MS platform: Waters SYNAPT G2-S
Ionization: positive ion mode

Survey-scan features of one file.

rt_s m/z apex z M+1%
306 144.928 4.6e2 - -
306 725.063 4.5e2 - -
307 293.063 1.8e3 - -
307 204.134 1.6e3 - -
307 251.137 1.2e3 - -
307 249.025 1.2e3 - -
307 373.049 1.1e3 - -
307 144.047 9.7e2 - -
307 166.084 7.2e2 - -
307 226.117 5.6e2 - -
307 258.024 5.3e2 - -
307 354.060 4.7e2 - -
307 247.092 4.5e2 - -
307 451.020 4.3e2 - -
308 223.055 1.0e3 - -
308 511.040 8.5e2 - -
308 355.263 7.8e2 - -
308 593.331 5.9e2 - -
309 303.071 1.8e3 - -
309 216.033 9.0e2 - -
309 262.037 8.6e2 - -
309 221.004 8.2e2 - -
309 378.981 6.5e2 - -
309 201.074 6.3e2 - -
309 306.001 5.5e2 - -
309 267.110 4.5e2 - -
311 341.026 9.3e2 - -
311 174.087 4.7e2 - -
311 136.076 4.3e2 - -
312 203.020 1.2e3 - -
312 157.061 9.6e2 - -
312 262.078 9.4e2 - -
312 333.018 5.7e2 - -
312 186.087 5.7e2 - -
313 181.037 1.1e3 - -
313 111.055 8.6e2 - -
313 235.009 8.2e2 - -
313 278.051 5.8e2 - -
313 307.100 5.2e2 - -
313 307.137 5.0e2 - -
313 197.053 4.8e2 - -
314 382.050 2.6e3 1 24
314 132.102 5.2e2 - -
315 123.055 2.2e3 - -
315 285.155 2.1e3 1 18
315 398.024 1.9e3 - -
315 240.095 1.9e3 - -
315 255.134 1.1e3 1 11
315 141.066 8.6e2 - -
315 177.025 5.7e2 - -
315 333.143 5.6e2 - -
315 333.024 4.4e2 - -
316 254.111 1.1e3 - -
316 269.113 5.8e2 - -
316 348.992 4.8e2 - -
317 311.037 1.2e3 - -
317 269.110 9.9e2 - -
317 114.055 6.0e2 - -
317 146.081 5.2e2 - -
317 270.084 5.1e2 - -
317 128.071 4.4e2 - -
318 240.123 2.4e3 1 15
318 146.117 6.4e2 - -
318 144.044 5.1e2 - -
318 227.041 4.7e2 - -
318 100.076 4.7e2 - -
319 130.050 1.9e3 1 8
319 705.380 1.8e3 1 34
319 229.129 7.4e2 - -
319 194.042 7.4e2 - -
319 187.108 5.0e2 - -
319 186.106 4.7e2 - -
320 293.122 1.9e3 1 15
320 309.096 1.6e3 1 15
320 253.129 7.2e2 - -
320 227.044 6.0e2 - -
320 194.044 5.4e2 - -
320 186.109 5.4e2 - -
320 284.331 4.6e2 - -
321 221.128 8.4e2 - -
321 166.098 6.0e2 - -
321 267.135 4.7e2 - -
322 459.136 5.1e2 - -
323 261.123 1.6e3 1 22
323 304.165 1.5e3 1 26
323 240.054 9.4e2 - -
323 120.011 6.1e2 - -
325 110.071 2.5e3 - -
325 152.082 1.6e3 - -
325 156.077 1.4e3 - -
325 180.076 8.5e2 - -
325 290.123 7.7e2 - -
325 239.139 6.6e2 - -
325 279.170 6.6e2 - -
325 209.128 6.3e2 - -
325 134.097 5.7e2 - -
325 125.071 4.5e2 - -
326 153.041 1.1e3 - -
326 238.074 6.1e2 - -
327 323.040 4.9e2 - -
328 343.064 6.5e2 1 20
329 155.082 9.0e2 - -
329 200.104 6.3e2 - -
329 303.114 5.1e2 - -
329 282.181 4.5e2 - -
329 104.070 4.3e2 - -
330 281.149 2.4e3 1 24
330 215.139 2.0e3 1 19
330 413.123 8.1e2 - -
330 280.165 6.1e2 - -
330 303.111 4.9e2 - -
330 290.152 4.7e2 - -
331 190.119 1.8e3 - -
331 127.051 5.9e2 - -
332 285.155 2.5e3 1 15
332 200.011 1.9e3 - -
332 256.069 1.2e3 - -
332 697.148 1.1e3 - -
332 159.029 9.3e2 - -
332 144.044 7.7e2 - -
332 413.998 5.4e2 - -
332 719.128 5.0e2 - -
332 307.099 5.0e2 - -
333 283.140 2.1e3 1 16
333 297.144 7.6e2 - -
333 197.052 4.6e2 - -
333 132.066 4.3e2 - -
334 223.108 2.1e3 1 18
334 269.124 4.7e2 - -
335 189.087 1.1e3 - -
336 113.023 1.5e3 - -
336 348.992 4.4e2 - -
336 335.096 4.3e2 - -
337 293.122 1.5e3 1 17
337 253.129 8.1e2 - -
338 229.128 8.3e2 - -
341 261.123 2.2e3 1 24
341 133.073 5.4e2 - -
342 275.159 5.2e2 - -
342 169.037 4.8e2 - -
342 281.099 4.6e2 1 28
343 447.091 1.3e3 1 28
343 334.176 6.9e2 - -
343 134.096 5.9e2 - -
344 239.139 1.0e3 - -
344 343.063 8.0e2 - -
344 143.034 7.1e2 - -
344 154.134 6.3e2 - -
344 145.049 6.3e2 - -
344 241.129 5.0e2 - -
344 359.036 4.3e2 - -
345 284.332 5.2e2 - -
345 382.109 5.0e2 - -
346 204.069 7.5e2 - -
346 156.066 5.0e2 - -
347 325.089 1.7e3 - -
347 326.088 1.1e3 - -
347 144.065 4.4e2 - -
348 224.092 5.8e2 - -
349 265.155 7.9e2 - -
349 167.070 5.1e2 - -
349 298.092 4.7e2 - -
350 224.090 4.4e2 - -
350 212.034 4.3e2 - -
351 114.066 1.4e3 - -
351 170.033 6.4e2 - -
351 115.050 4.4e2 - -
352 263.146 2.5e3 - -
352 323.217 9.2e2 1 25
352 136.048 7.9e2 - -
352 154.059 4.9e2 - -
352 394.216 4.6e2 - -
353 525.281 6.5e2 1 34
355 244.128 1.1e3 - -
355 169.036 7.8e2 - -
355 198.124 7.5e2 - -
355 264.159 6.2e2 - -
357 447.091 2.6e3 1 22
357 271.059 7.2e2 - -
357 109.076 6.4e2 - -
358 281.099 7.5e2 - -
358 168.066 5.9e2 - -
358 152.070 4.8e2 - -
359 335.100 1.6e3 1 25
359 319.127 1.5e3 - -
360 266.150 7.8e2 - -
360 171.097 6.5e2 - -
360 395.096 5.3e2 - -
360 297.165 4.3e2 - -
361 238.145 6.2e2 - -
361 128.070 5.9e2 - -
361 146.081 5.7e2 - -
361 156.065 5.4e2 - -
361 178.950 5.1e2 - -
362 290.149 2.3e3 - -
362 382.109 1.1e3 1 21
362 383.077 6.5e2 - -
362 242.155 5.3e2 - -
363 190.144 1.9e3 - -
363 265.153 7.3e2 - -
